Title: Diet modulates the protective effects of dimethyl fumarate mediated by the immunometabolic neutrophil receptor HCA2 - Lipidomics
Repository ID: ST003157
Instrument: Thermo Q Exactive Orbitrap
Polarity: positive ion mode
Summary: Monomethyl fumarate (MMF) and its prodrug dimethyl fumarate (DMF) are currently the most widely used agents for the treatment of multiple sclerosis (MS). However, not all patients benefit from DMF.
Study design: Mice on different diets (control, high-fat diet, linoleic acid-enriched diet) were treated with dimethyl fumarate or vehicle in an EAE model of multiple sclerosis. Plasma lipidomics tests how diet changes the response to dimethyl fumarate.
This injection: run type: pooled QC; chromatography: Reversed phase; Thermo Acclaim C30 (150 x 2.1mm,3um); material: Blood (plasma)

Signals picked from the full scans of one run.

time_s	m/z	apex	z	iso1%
1005	895.639	9.8e5	1	64
1005	1024.772	9.8e5	-	-
1005	778.607	8.8e5	1	56
1005	1313.517	8.4e5	2	107
1005	1279.022	8.3e5	2	154
1005	1177.619	8.0e5	1	68
1005	1720.356	7.7e5	1	109
1005	1055.660	6.9e5	1	46
1005	906.171	5.9e5	-	-
1005	963.627	5.3e5	1	42
1005	904.714	5.3e5	-	-
1005	990.646	4.3e5	1	77
1005	1347.010	4.1e5	2	154
1005	1191.634	3.9e5	1	66
1005	840.644	3.7e5	-	-
1005	1058.631	3.4e5	1	71
1005	874.749	3.3e5	-	-
1005	974.157	3.3e5	-	-
1005	1415.499	3.2e5	-	-
1005	939.659	3.2e5	2	119
1005	921.717	3.0e5	-	-
1005	1031.613	2.9e5	1	72
1005	798.693	2.7e5	-	-
1005	937.608	2.5e5	-	-
1005	1539.324	2.4e5	-	-
1005	1026.784	2.3e5	-	-
1008	828.683	4.2e6	1	54
1008	844.678	3.1e6	1	48
1008	629.548	1.7e6	1	44
1008	866.659	6.9e5	1	60
1008	987.674	6.5e5	1	57
1008	1123.650	5.5e5	1	58
1008	624.592	4.5e5	-	-
1008	934.648	2.4e5	-	-
1008	1415.997	2.3e5	-	-
1011	998.757	1.1e6	1	65
1011	597.488	2.4e5	-	-
1013	917.720	7.2e6	1	60
1013	1649.373	2.5e6	1	110
1013	933.694	5.9e5	1	83
1013	954.787	5.6e5	1	57
1013	1730.414	3.3e5	-	-
1013	920.728	2.6e5	-	-
1013	953.793	2.5e5	-	-
1015	794.688	1.3e7	1	53
1015	812.699	1.1e7	1	54
1015	632.634	6.5e6	1	48
1015	786.638	1.2e6	1	45
1015	1646.371	9.6e5	-	-
1015	614.624	9.6e5	1	46
1015	902.665	7.5e5	1	54
1015	1038.642	4.2e5	-	-
1015	881.718	2.5e5	-	-
1015	1106.629	2.4e5	-	-
1015	645.620	2.3e5	1	55
1015	892.641	2.3e5	-	-
1017	891.706	1.2e6	1	59
1017	865.689	6.7e5	1	55
1017	753.580	2.3e5	1	72
1019	920.313	1.1e7	1	86
1019	672.628	3.0e6	1	46
1019	675.554	2.6e6	1	45
1019	650.645	2.3e6	1	49
1019	670.610	2.1e6	1	47
1019	630.619	1.1e6	1	48
1019	648.630	5.6e5	1	42
1019	916.675	4.3e5	1	58
1019	950.760	3.2e5	1	63
1021	894.696	4.7e6	1	58
1021	739.586	1.8e6	1	53
1021	734.631	1.4e6	1	53
1021	691.530	2.4e5	1	44
1024	765.602	1.4e6	1	52
1024	760.647	1.2e6	1	50
1025	789.601	3.7e6	1	53
1025	784.647	3.2e6	1	58
1025	1000.776	1.1e6	1	66
1025	805.577	5.1e5	-	-
1025	701.572	3.7e5	1	46
1025	696.617	2.4e5	1	50
1029	646.612	3.2e6	1	44
1029	1054.300	2.5e6	1	103
1029	624.630	2.5e6	1	46
1029	684.629	7.5e5	1	43
1029	606.620	6.2e5	1	49
1029	644.636	3.6e5	1	44
1029	886.752	3.3e5	1	59
1036	915.707	2.7e6	1	60
1036	747.630	2.6e6	1	52
1036	769.612	2.4e6	1	55
1036	910.752	1.7e6	1	56
1036	785.588	6.0e5	-	-
1036	477.337	5.9e5	1	31
1036	485.400	4.4e5	1	36
1036	792.688	4.1e5	1	55
1036	764.657	2.8e5	1	58
1036	931.680	2.8e5	1	59
1036	761.627	2.7e5	1	46
1036	729.580	2.6e5	1	39
1036	960.667	2.4e5	1	56
1036	952.773	2.3e5	1	52
1037	870.696	6.1e6	1	55
1037	892.677	5.9e5	1	51
1037	976.775	5.0e5	1	65
1037	733.613	4.4e5	-	-
1037	819.724	3.1e5	1	20
1037	751.625	2.6e5	1	58
1037	1008.741	2.6e5	1	57
1037	773.601	2.5e5	1	44
1040	690.638	6.0e6	1	46
1040	668.656	5.5e6	1	48
1040	650.646	8.2e5	1	47
1040	986.759	3.7e5	1	75
1040	906.731	2.5e5	1	65
1040	1405.232	2.4e5	1	126
1041	618.619	8.1e6	1	46
1041	636.630	3.8e6	1	47
1041	1294.235	1.3e6	1	87
1041	600.609	8.9e5	1	43
1041	1326.262	6.9e5	1	100
1043	674.585	4.0e5	1	61
1043	939.763	2.6e5	1	63
1044	867.704	5.2e5	1	52
1044	705.580	4.4e5	1	52
1046	919.687	3.8e5	-	-
1047	765.601	5.0e6	1	51
1047	851.698	1.3e6	1	49
1047	781.576	5.9e5	-	-
1047	543.440	2.7e5	-	-
1047	788.675	2.5e5	1	37
1047	954.791	2.5e5	1	61
1050	760.644	4.1e6	1	51
1051	829.716	6.7e6	1	65
1051	848.694	1.2e6	1	55
1053	912.764	2.1e6	-	-
1053	689.518	1.0e6	-	-
1053	808.700	7.1e5	-	-
1053	905.875	7.0e5	-	-
1053	1176.853	6.5e5	1	72
1053	826.710	5.4e5	1	84
1053	940.795	4.6e5	-	-
1053	774.636	3.8e5	-	-
1056	1372.119	6.0e6	1	91
1056	919.733	5.7e6	1	55
1056	757.554	4.9e6	1	55
1056	914.778	4.7e6	1	69
1056	725.638	3.6e6	1	57
1056	893.527	1.6e6	1	56
1056	886.746	1.5e6	1	54
1056	1357.320	1.5e6	-	-
1056	1424.130	1.3e6	1	105
1056	988.771	1.2e6	1	55
1056	747.523	1.1e6	1	44
1056	597.487	1.1e6	-	-
1056	962.754	1.1e6	1	66
1056	774.542	1.0e6	1	49
1056	1314.136	9.2e5	1	58
1056	339.032	8.2e5	-	-
1056	339.283	7.2e5	-	-
1056	896.707	6.9e5	1	80
1056	698.626	6.2e5	-	-
1056	1029.502	5.9e5	-	-
1056	984.737	5.8e5	-	-
1056	1561.300	5.5e5	-	-
1056	860.730	5.4e5	1	74
1056	1043.520	5.0e5	-	-
1056	1097.492	4.2e5	-	-
1056	862.744	4.0e5	-	-
1056	904.715	3.7e5	-	-
1056	910.522	3.7e5	-	-
1056	771.567	3.6e5	-	-
1056	577.516	3.5e5	-	-
1056	282.278	3.4e5	-	-
1056	576.504	3.1e5	-	-
1058	1377.205	9.0e6	1	92
1058	879.742	6.9e6	1	56
1058	994.328	5.9e6	1	88
1058	853.726	4.8e6	1	69
1058	893.719	4.1e6	1	52
1058	888.762	3.2e6	1	50
1058	684.675	3.1e6	-	-
1058	634.647	2.1e6	1	47
1058	961.519	1.3e6	1	47
1058	825.541	9.4e5	1	74
1058	858.691	6.4e5	1	77
1058	1587.314	5.2e5	-	-
1058	1014.788	4.5e5	-	-
1058	979.778	3.6e5	-	-
1058	600.506	3.2e5	-	-
1058	787.635	3.0e5	-	-
1058	936.711	2.6e5	-	-
1058	934.804	2.4e5	-	-
1060	411.345	6.1e6	1	30
1060	731.556	2.9e6	1	55
1060	856.713	1.5e6	1	65
1060	906.716	1.4e6	1	59
1060	788.651	9.5e5	1	54
1060	783.572	9.3e5	-	-
1060	1399.137	8.4e5	-	-
1060	627.533	4.4e5	-	-
